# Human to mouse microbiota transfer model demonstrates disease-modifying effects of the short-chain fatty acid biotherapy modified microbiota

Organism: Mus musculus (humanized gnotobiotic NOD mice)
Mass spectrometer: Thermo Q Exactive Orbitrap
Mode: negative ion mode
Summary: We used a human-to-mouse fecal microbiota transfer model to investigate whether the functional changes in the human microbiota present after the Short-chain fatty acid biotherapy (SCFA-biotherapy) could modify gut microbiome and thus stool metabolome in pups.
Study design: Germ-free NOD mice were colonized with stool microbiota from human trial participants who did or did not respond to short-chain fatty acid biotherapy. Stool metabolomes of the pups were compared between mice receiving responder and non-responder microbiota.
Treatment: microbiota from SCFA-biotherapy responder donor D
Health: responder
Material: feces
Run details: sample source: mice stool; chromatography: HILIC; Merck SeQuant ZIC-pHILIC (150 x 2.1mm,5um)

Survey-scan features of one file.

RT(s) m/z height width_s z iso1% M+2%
554 206.0458 1.7e6 16 1 15 -
554 329.0673 8.3e5 14 - - -
554 254.9815 7.2e5 16 - - -
554 347.1251 7.2e5 23 - - -
554 291.0542 6.5e5 16 - - -
554 359.0987 4.2e5 25 - - -
554 399.1413 4.2e5 37 - - -
554 149.0815 3.8e5 16 - - -
554 375.1303 3.2e5 22 - - -
554 169.0506 1.2e6 48 - - -
554 221.0127 9.3e5 14 - - -
554 374.1571 5.8e5 45 - - -
554 599.1509 5.4e5 38 - - -
554 169.0617 5.2e5 29 - - -
554 178.0873 4.2e5 17 - - -
554 300.1080 3.3e5 27 - - -
555 307.0496 1.3e6 14 - - -
555 191.0019 1.3e6 12 - - -
555 268.0594 1.1e6 16 2 30 -
555 112.0403 4.6e5 35 - - -
555 321.0824 3.8e5 26 - - -
556 175.0247 1.0e6 16 - - -
556 267.1354 3.8e5 25 - - -
556 162.0772 3.5e5 13 - - -
557 184.0615 2.1e6 18 - - -
557 238.0833 1.5e6 21 - - -
557 222.9739 1.3e6 13 - - -
557 236.1038 1.0e6 19 - - -
557 239.1035 9.6e5 19 - - -
557 179.0462 9.5e5 20 - - -
557 404.1957 8.0e5 20 - - -
557 285.0614 5.7e5 104 - - -
557 167.0019 5.7e5 15 - - -
557 344.1826 3.9e5 37 - - -
557 538.1281 3.2e5 9 - - -
558 223.0640 1.6e6 23 - - -
558 195.0773 8.9e5 21 - - -
558 327.1323 8.3e5 43 - - -
558 235.0704 7.9e5 15 - - -
558 210.0408 6.7e5 15 - - -
558 390.0498 5.6e5 15 - - -
558 267.0981 4.9e5 36 - - -
558 204.0334 4.6e5 28 - - -
558 251.0517 4.5e5 8 - - -
558 415.1396 3.6e5 10 - - -
558 123.0325 3.5e5 44 - - -
558 282.0620 3.4e5 20 - - -
558 349.1403 3.3e5 19 - - -
558 466.2025 3.2e5 8 - - -
559 173.0454 2.6e6 35 - - -
559 134.0472 1.8e6 15 - - -
559 191.0826 6.8e5 15 - - -
559 212.0928 6.4e5 34 - - -
559 248.0566 6.3e5 11 - - -
559 180.0333 4.6e5 38 - - -
559 414.1406 4.3e5 37 - - -
559 345.1309 4.1e5 20 - - -
559 97.0293 3.9e5 22 - - -
559 261.0873 3.2e5 20 - - -
559 267.1232 3.1e5 4 - - -
560 335.0608 2.3e6 15 1 12 -
560 268.0943 1.7e6 37 - - -
560 135.0307 1.7e6 14 - - -
560 503.1638 1.7e6 11 1 20 -
560 117.0557 9.5e5 74 - - -
560 292.1404 8.5e5 29 - - -
560 530.1286 5.8e5 18 - - -
560 332.0979 4.2e5 26 - - -
560 415.1732 3.4e5 30 - - -
560 337.0773 3.2e5 13 - - -
561 174.0771 1.8e6 71 - - -
561 273.0611 1.7e6 21 - - -
561 399.0815 9.2e5 23 - - -
561 138.0559 8.5e5 20 - - -
561 284.1258 4.4e5 16 - - -
561 407.1562 4.2e5 8 - - -
561 525.1455 4.2e5 9 - - -
561 313.0534 3.9e5 14 - - -
561 403.1245 3.5e5 29 - - -
561 331.1177 3.2e5 17 - - -
562 371.2183 1.0e6 65 - - -
562 214.0357 6.3e5 31 - - -
562 269.1380 4.2e5 12 - - -
562 139.0035 3.3e5 23 - - -
562 164.0353 3.2e5 23 - - -
563 341.1343 7.4e5 31 - - -
563 154.0145 4.2e5 16 - - -
563 216.0776 3.3e5 15 - - -
563 369.1121 3.1e5 8 - - -
564 110.9756 3.0e6 13 - - -
564 266.1032 8.5e5 23 - - -
564 370.1144 3.8e5 32 - - -
564 150.0559 9.0e5 34 - - -
564 251.1139 4.1e5 12 - - -
565 332.0774 2.0e6 16 - - -
565 121.0294 1.6e6 16 - - -
565 121.0582 1.3e6 15 - - -
565 407.1123 4.7e5 27 - - -
565 215.0668 4.4e5 72 - - -
565 185.1057 4.2e5 44 - - -
565 313.1150 3.7e5 25 - - -
565 227.0229 3.2e5 30 - - -
566 223.1086 1.6e6 18 - - -
566 371.0769 1.3e6 11 - - -
566 282.1099 1.2e6 66 - - -
566 225.0402 6.9e5 13 - - -
566 173.0931 5.5e5 21 - - -
566 271.1302 5.5e5 34 - - -
566 181.0982 5.0e5 17 - - -
566 399.5843 4.3e5 16 - - -
566 131.0349 3.8e5 66 - - -
567 323.1366 2.1e6 25 - - -
567 275.0716 9.9e5 25 - - -
567 267.0474 9.3e5 17 - - -
567 116.0716 8.6e5 19 - - -
567 153.0375 5.6e5 16 - - -
567 200.0646 4.2e5 29 - - -
567 103.0399 3.9e5 48 - - -
567 159.0774 3.8e5 20 - - -
567 316.0344 3.5e5 9 - - -
567 354.1187 3.4e5 6 - - -
568 240.0282 7.5e5 10 - - -
568 123.0563 4.5e5 21 - - -
568 428.1785 4.2e5 49 - - -
568 214.1196 4.1e5 15 - - -
568 353.1715 4.0e5 25 - - -
568 365.1353 3.4e5 21 - - -
568 228.0512 3.2e5 29 - - -
569 403.1720 1.7e6 35 - - -
569 381.1306 5.0e5 42 - - -
569 333.0804 4.6e5 19 - - -
569 201.0226 3.9e5 15 - - -
569 249.0984 3.6e5 57 - - -
570 126.0196 1.9e6 16 - - -
570 123.0451 1.0e6 17 - - -
570 326.0882 4.7e5 58 - - -
570 386.1096 3.4e5 7 - - -
570 324.1394 3.2e5 21 - - -
571 204.0512 1.5e6 25 - - -
571 213.0881 1.2e6 18 - - -
571 187.0248 1.0e6 15 - - -
571 201.0515 1.0e6 16 - - -
571 184.0721 5.6e5 17 - - -
571 135.0450 5.5e5 15 - - -
571 392.1458 4.8e5 23 - - -
571 246.1428 3.7e5 19 - - -
571 331.1500 3.7e5 7 - - -
571 304.0498 3.7e5 25 - - -
572 246.0982 2.6e6 34 - - -
572 208.0284 1.7e6 15 - - -
572 221.0456 1.3e6 16 - - -
572 110.0246 5.3e5 15 - - -
572 334.1410 3.1e5 18 - - -
573 262.1117 7.4e5 13 - - -
573 163.0399 4.0e5 14 - - -
573 231.0983 3.7e5 15 - - -
573 389.1082 3.6e5 24 - - -
573 413.1649 3.2e5 15 - - -
574 255.0873 2.6e6 18 - - -
574 164.0578 1.4e6 14 - - -
574 145.0505 1.4e6 29 - - -
574 356.1469 1.3e6 60 - - -
574 306.1010 9.4e5 15 - - -
574 261.0982 4.1e5 52 - - -
574 259.0939 3.9e5 25 - - -
574 255.0514 5.5e5 31 - - -
574 350.1087 5.1e5 24 - - -
574 410.1562 3.7e5 17 - - -
574 265.0935 3.7e5 37 - - -
574 279.0731 3.6e5 21 - - -
574 296.1136 3.1e5 15 - - -
575 162.0230 1.0e6 22 - - -
575 336.1311 5.0e5 19 - - -
575 500.1699 3.9e5 19 - - -
576 307.1298 1.8e6 18 1 18 -
576 302.0875 9.0e5 31 - - -
576 404.1742 4.6e5 15 - - -
576 279.1350 3.8e5 14 - - -
576 289.1408 3.1e5 34 - - -
577 278.0700 2.1e6 26 - - -
577 191.0197 9.5e5 17 - - -
577 276.0506 8.0e5 22 - - -
577 273.0878 7.6e5 11 - - -
577 413.0801 3.8e5 7 - - -
578 203.1037 1.0e6 27 - - -
578 190.0720 9.8e5 58 - - -
578 233.0126 8.2e5 11 - - -
578 209.0549 8.1e5 14 - - -
578 449.1300 4.5e5 33 - - -
578 177.5695 3.9e5 23 - - -
578 206.1034 3.5e5 20 - - -
578 377.1559 3.5e5 58 - - -
579 133.0506 2.7e6 40 - - -
579 234.0983 1.9e6 15 - - -
579 499.1666 1.5e6 27 - - -
579 139.0512 7.4e5 14 - - -
579 266.0666 6.8e5 21 - - -
579 357.1198 5.6e5 23 - - -
579 231.1236 4.9e5 21 - - -
579 110.9578 4.0e5 14 - - -
579 236.0676 3.8e5 17 - - -
579 274.1411 3.3e5 59 - - -
580 175.0247 1.6e6 16 - - -
580 315.1201 8.6e5 55 - - -
580 206.0128 6.4e5 22 - - -
581 343.1313 6.5e5 15 - - -
582 191.0019 1.2e6 15 - - -
582 176.9862 9.1e5 13 - - -
582 256.1186 4.7e5 16 - - -
582 168.0301 3.7e5 29 - - -
582 246.0615 3.6e5 34 - - -
583 236.0563 1.2e6 20 - - -
583 291.0721 3.5e5 21 - - -
583 210.0881 3.5e5 24 - - -
583 370.1444 3.1e5 15 - - -
584 198.0882 9.2e5 34 - - -
584 568.1377 7.2e5 31 - - -
584 205.0910 4.1e5 57 - - -
584 358.1980 3.8e5 43 - - -
584 513.3284 3.5e5 52 - - -
584 220.0643 9.6e5 23 - - -
584 218.0667 8.3e5 32 - - -
584 375.1193 6.1e5 17 - - -
584 368.1467 4.4e5 26 - - -
584 204.0305 3.9e5 13 - - -
584 201.0880 3.4e5 30 - - -
584 206.9764 3.3e5 9 - - -
585 216.0511 3.0e6 16 1 9 -
585 245.0935 2.6e6 16 - - -
585 255.0704 2.2e6 18 - - -
585 193.0725 7.9e5 20 - - -
585 170.0458 5.0e5 29 - - -
585 220.0366 4.5e5 14 - - -
585 290.0675 3.9e5 11 - - -
585 230.0755 3.3e5 17 - - -
585 130.0508 3.3e5 28 - - -
585 223.0280 3.1e5 8 - - -
586 342.1669 1.2e6 47 - - -
586 254.1028 9.5e5 17 - - -
586 341.0512 5.0e5 15 - - -
586 477.1288 4.2e5 11 - - -
586 498.1354 4.1e5 8 - - -
586 252.0876 3.9e5 34 - - -
586 316.1036 3.9e5 40 - - -
587 567.1348 2.4e6 36 - - -
587 262.0578 6.4e5 17 - - -
587 156.0302 3.7e5 33 - - -
588 89.0243 2.6e6 7 - - -
588 460.1205 5.6e5 10 - - -
588 246.0452 4.7e5 34 - - -
588 271.0457 3.7e5 16 - - -
588 169.0618 3.3e5 14 - - -
588 324.0229 3.2e5 17 - - -
589 451.0660 2.0e6 20 - - -
589 258.0514 1.2e6 16 - - -
589 301.0355 8.1e5 21 - - -
589 186.9706 4.8e5 24 - - -
589 387.1403 4.5e5 78 - - -
590 291.1089 5.6e5 22 - - -
590 342.0801 3.9e5 16 - - -
590 431.0959 3.9e5 12 - - -
590 397.1261 3.5e5 22 - - -
591 176.0564 2.7e6 34 - - -
591 265.0443 1.6e6 15 - - -
591 193.0174 6.9e5 31 - - -
591 383.1570 5.0e5 34 - - -
591 160.0403 5.0e5 19 - - -
591 651.3091 4.3e5 16 - - -
591 334.1140 3.8e5 24 - - -
592 200.0564 3.0e6 34 - - -
592 279.0385 9.8e5 13 - - -
592 251.1034 6.8e5 23 - - -
592 327.0440 6.2e5 15 - - -
592 181.0176 4.9e5 9 - - -
592 281.0353 4.1e5 15 - - -
592 369.1120 3.9e5 10 - - -
592 197.1183 3.7e5 72 - - -
592 273.1341 3.3e5 36 - - -
592 216.0337 3.3e5 17 - - -
593 220.0824 1.7e6 41 - - -
593 349.1133 4.3e5 18 - - -
593 487.1317 3.7e5 7 - - -
593 258.1097 3.7e5 16 - - -
593 324.1210 3.6e5 12 - - -
594 306.0576 1.1e6 13 - - -
594 210.9916 8.0e5 13 - - -
594 147.0449 6.0e5 16 - - -
594 284.1136 5.6e5 17 - - -
594 192.0667 3.8e5 28 - - -
594 339.1317 3.8e5 22 - - -
594 327.0720 1.3e6 15 - - -
594 259.1184 1.1e6 16 - - -
594 214.0450 1.1e6 16 - - -
594 282.0288 5.9e5 19 - - -
594 249.0074 5.2e5 20 - - -
594 87.0084 4.3e5 6 - - -
595 361.1138 2.7e6 23 1 20 -
595 240.0877 2.6e6 54 - - -
595 174.0988 2.2e6 15 - - -
595 165.0228 1.8e6 30 - - -
595 530.1281 7.9e5 15 - - -
595 261.1343 7.8e5 15 - - -
595 198.0408 5.3e5 19 - - -
595 215.1036 5.2e5 26 - - -
595 413.1670 4.1e5 5 - - -
595 237.0877 3.4e5 32 - - -
595 352.1035 3.1e5 11 - - -
596 123.0451 1.2e6 15 - - -
596 146.0457 8.4e5 25 - - -
596 184.0726 8.2e5 20 - - -
596 493.0983 5.1e5 31 - - -
596 452.0689 4.0e5 18 - - -
596 569.1124 3.1e5 17 - - -
597 235.0822 2.3e6 54 - - -
597 304.1030 8.7e5 24 - - -
597 275.1022 5.1e5 14 - - -
597 240.0538 4.2e5 15 - - -
597 284.0539 3.5e5 20 - - -
598 167.0348 1.8e6 15 - - -
598 412.1242 3.6e5 54 - - -
599 298.0927 4.7e5 65 - - -
599 194.0457 3.6e5 44 - - -
600 193.5523 5.5e5 11 - - -
600 263.0229 4.4e5 20 - - -
600 114.0195 4.2e5 16 - - -
600 357.2505 3.3e5 12 - - -
601 248.1138 1.4e6 21 - - -
601 431.1194 1.2e6 18 1 24 -
601 100.0529 8.3e5 19 - - -
601 357.0883 6.8e5 18 - - -
601 659.3311 5.3e5 17 - - -
601 158.0641 4.0e5 49 - - -
601 269.1140 3.1e5 11 - - -
602 201.1132 2.8e6 47 - - -
602 122.0660 1.0e6 11 - - -
602 204.9812 5.2e5 13 - - -
602 247.0280 4.3e5 17 - - -
602 171.0299 4.2e5 20 - - -
602 248.0566 3.6e5 10 - - -
602 307.1036 3.4e5 21 - - -
602 113.0355 3.3e5 22 - - -
602 337.1398 3.1e5 13 - - -
603 265.1192 2.4e6 14 - - -
603 451.1936 7.2e5 16 - - -
603 456.1179 5.8e5 10 - - -
603 412.0547 4.5e5 11 - - -
603 412.1721 3.6e5 16 - - -
603 156.0778 3.1e5 23 - - -
604 174.0407 2.1e6 12 - - -
604 410.0761 1.7e6 13 - - -
604 347.1245 4.7e5 40 - - -
604 379.1511 4.6e5 25 - - -
604 273.0811 4.5e5 17 - - -
604 182.0946 4.2e5 16 - - -
604 171.0411 4.1e5 16 - - -
604 231.1348 3.1e5 15 - - -
604 323.0773 1.9e6 21 1 15 -
604 228.9786 1.6e6 13 - - -
604 343.1507 7.6e5 24 - - -
604 270.0615 6.5e5 28 - - -
604 245.0778 5.9e5 10 - - -
604 222.0995 5.0e5 16 - - -
605 193.0505 2.3e6 22 - - -
605 198.0772 1.6e6 19 - - -
605 495.1185 1.6e6 22 1 28 -
605 173.5398 1.6e6 19 - - -
605 206.9703 4.3e5 10 - - -
605 202.1151 3.8e5 17 - - -
605 390.1310 3.5e5 18 - - -
605 266.1233 3.3e5 10 - - -
605 237.1242 3.2e5 47 - - -
606 201.0516 1.5e6 15 - - -
606 149.0718 1.2e6 19 - - -
606 292.1040 9.7e5 35 - - -
606 327.1183 7.9e5 15 - - -
606 135.0662 5.4e5 29 - - -
606 399.1418 4.8e5 18 - - -
607 244.0825 2.6e6 54 - - -
607 158.0458 1.1e6 33 - - -
607 150.0559 3.9e5 14 - - -
607 357.1295 3.6e5 12 - - -
607 346.1139 3.5e5 18 - - -
607 432.0577 3.2e5 11 - - -
608 202.0357 9.2e5 3 - - -
608 284.0774 7.6e5 83 - - -
608 239.1036 3.5e5 24 - - -
609 541.2070 4.0e5 10 - - -
609 535.1565 3.8e5 15 - - -
609 348.0886 3.7e5 37 - - -
610 219.0133 3.8e5 7 - - -
611 157.0130 3.1e6 13 - - -
611 378.1302 6.7e5 18 - - -
611 257.1142 6.1e5 22 - - -
611 564.1429 5.8e5 29 - - -
611 129.0192 4.9e5 51 - - -
611 460.1935 4.8e5 18 - - -
611 136.0283 4.6e5 14 - - -
611 318.1381 3.4e5 15 - - -
611 209.0931 3.4e5 19 - - -
611 419.1659 3.1e5 7 - - -
